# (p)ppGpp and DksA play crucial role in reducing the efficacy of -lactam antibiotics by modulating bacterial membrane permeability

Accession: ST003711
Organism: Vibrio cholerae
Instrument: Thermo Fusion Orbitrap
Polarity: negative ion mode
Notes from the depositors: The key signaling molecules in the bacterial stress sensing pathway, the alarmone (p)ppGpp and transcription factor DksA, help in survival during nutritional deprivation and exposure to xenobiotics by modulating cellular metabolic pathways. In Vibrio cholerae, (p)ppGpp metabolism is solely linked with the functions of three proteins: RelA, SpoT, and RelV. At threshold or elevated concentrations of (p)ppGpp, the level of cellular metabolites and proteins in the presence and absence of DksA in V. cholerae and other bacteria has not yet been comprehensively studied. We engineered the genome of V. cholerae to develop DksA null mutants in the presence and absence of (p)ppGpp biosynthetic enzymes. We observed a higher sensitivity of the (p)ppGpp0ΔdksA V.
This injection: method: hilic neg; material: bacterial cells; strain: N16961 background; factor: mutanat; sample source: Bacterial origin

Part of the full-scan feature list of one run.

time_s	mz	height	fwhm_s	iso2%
1028	295.1722	8.4e3	44	-
1028	136.0402	7.8e3	82	-
1028	191.1077	5.1e3	175	-
1028	376.9638	5.1e3	87	-
1031	98.9667	5.1e4	12	-
1031	317.2196	5.7e3	53	-
1031	135.8947	4.8e3	21	-
1035	116.9723	5.6e4	51	-
1035	143.0712	3.9e4	109	-
1035	127.0011	3.8e4	61	-
1035	174.9924	3.6e4	9	-
1035	167.0713	4.7e3	88	-
1036	137.0243	8.6e3	191	-
1036	272.8380	4.8e3	23	-
1036	111.0450	4.7e3	24	-
1038	129.0556	3.9e4	51	-
1040	115.0399	3.8e4	12	-
1040	132.9818	1.2e4	210	-
1040	155.0712	6.2e3	61	-
1043	229.0018	8.0e3	54	-
1043	484.8419	4.9e3	178	-
1043	280.9274	4.8e3	56	-
1047	129.0555	3.8e4	7	-
1047	115.0399	3.4e4	9	-
1047	410.8262	5.3e3	18	-
1050	171.1026	3.7e4	671	-
1050	416.8413	5.0e3	137	-
1052	98.9667	4.5e4	14	-
1052	134.0471	3.6e4	26	-
1054	98.0246	3.4e4	222	-
1054	144.0664	6.7e3	327	-
1054	234.1581	6.4e3	35	-
1054	388.9129	6.0e3	170	-
1054	290.9358	5.4e3	144	-
1056	141.0556	6.7e3	92	-
1056	145.0504	6.6e3	483	-
1056	272.9134	5.2e3	37	-
1057	254.9680	1.8e4	720	-
1057	171.0661	7.8e3	113	-
1057	336.9712	5.1e3	233	-
1059	140.0351	4.8e3	174	-
1061	172.1059	4.8e3	176	-
1063	352.9193	4.8e3	114	-
1064	98.9667	4.8e4	26	-
1064	174.9924	3.9e4	121	-
1068	123.0086	5.0e3	125	-
1070	159.9922	7.0e3	111	-
1070	136.9226	5.2e3	47	-
1070	96.9599	4.8e3	54	-
1070	272.8381	4.8e3	76	-
1071	221.1503	5.3e3	121	-
1073	105.0192	2.9e4	311	-
1073	306.8535	5.1e3	128	-
1073	532.8420	4.8e3	95	-
1075	75.0086	5.5e4	98	-
1075	101.0242	5.5e4	77	-
1075	116.9723	5.4e4	28	-
1075	72.9929	1.4e4	240	-
1075	156.0012	8.5e3	256	-
1077	328.9007	9.4e3	335	-
1078	256.9661	4.9e3	32	-
1080	127.0011	3.6e4	9	-
1080	153.0304	5.9e3	76	-
1080	444.8232	5.7e3	97	-
1080	135.0311	4.9e3	30	-
1082	213.1497	6.9e3	26	-
1084	230.9235	8.4e3	164	-
1087	115.0399	4.1e4	40	-
1089	98.9667	5.0e4	44	-
1089	220.1469	2.5e4	247	-
1089	142.0508	8.7e3	186	-
1091	127.0011	3.4e4	26	-
1091	378.9045	4.7e3	60	-
1094	314.9803	1.2e4	307	-
1096	101.0242	5.0e4	14	-
1099	115.0399	3.8e4	25	-
1099	199.1340	1.0e4	655	-
1099	194.9556	6.6e3	403	-
1099	270.2158	4.7e3	121	-
1101	85.0041	8.3e3	126	-
1101	127.0763	6.3e3	190	-
1101	176.9359	5.5e3	150	-
1105	103.0035	6.3e3	60	-
1105	296.9189	5.4e3	86	-
1107	116.9723	5.0e4	21	-
1107	324.9821	4.9e3	121	-
1110	114.0195	1.5e4	465	-
1110	278.9866	5.2e3	23	-
1110	426.8778	4.9e3	62	-
1112	352.9452	9.9e3	259	-
1114	232.9756	5.0e3	18	-
1115	127.0011	3.3e4	7	-
1117	135.0310	5.3e3	78	-
1117	468.8679	5.1e3	58	-
1119	624.7467	5.5e3	32	-
1119	648.7909	5.5e3	26	-
1122	143.0712	3.7e4	37	-
1122	83.0249	2.8e4	34	-
1122	158.0821	5.3e3	123	-
1124	127.0011	3.3e4	9	-
